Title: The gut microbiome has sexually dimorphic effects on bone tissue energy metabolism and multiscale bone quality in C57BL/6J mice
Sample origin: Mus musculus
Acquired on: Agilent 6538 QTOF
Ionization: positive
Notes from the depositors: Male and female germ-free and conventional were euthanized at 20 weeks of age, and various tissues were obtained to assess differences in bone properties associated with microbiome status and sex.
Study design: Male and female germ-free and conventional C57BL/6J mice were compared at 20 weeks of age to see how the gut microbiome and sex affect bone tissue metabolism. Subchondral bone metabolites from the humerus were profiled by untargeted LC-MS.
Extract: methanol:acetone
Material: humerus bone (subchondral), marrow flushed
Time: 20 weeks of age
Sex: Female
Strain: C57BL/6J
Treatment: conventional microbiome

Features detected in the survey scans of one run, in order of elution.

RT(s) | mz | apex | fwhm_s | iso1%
1462 | 231.053 | 3.2e3 | 20 | -
1462 | 703.855 | 1.9e3 | 14 | -
1465 | 102.239 | 1.7e3 | 18 | -
1466 | 162.992 | 7.0e3 | 15 | -
1466 | 126.973 | 3.1e3 | 68 | -
1467 | 162.996 | 7.1e3 | 38 | -
1467 | 474.934 | 2.0e3 | 22 | -
1469 | 268.257 | 1.9e3 | 8 | -
1470 | 106.955 | 2.3e3 | 5 | -
1470 | 217.041 | 2.2e3 | 10 | -
1471 | 104.012 | 1.5e3 | 5 | -
1473 | 291.116 | 1.9e3 | 18 | -
1474 | 540.887 | 4.6e3 | 14 | -
1476 | 389.243 | 2.2e3 | 10 | -
1476 | 1246.750 | 1.5e3 | 18 | -
1476 | 102.327 | 1.4e3 | 11 | -
1477 | 515.882 | 2.1e3 | 30 | -
1477 | 102.271 | 1.8e3 | 19 | -
1478 | 139.104 | 3.2e3 | 18 | -
1481 | 540.878 | 3.4e3 | 11 | -
1481 | 190.039 | 2.1e3 | 18 | -
1482 | 259.114 | 1.6e3 | 11 | -
1482 | 102.292 | 1.6e3 | 12 | -
1486 | 104.012 | 1.4e3 | 12 | -
1489 | 162.012 | 2.1e3 | 12 | -
1489 | 102.215 | 1.7e3 | 18 | -
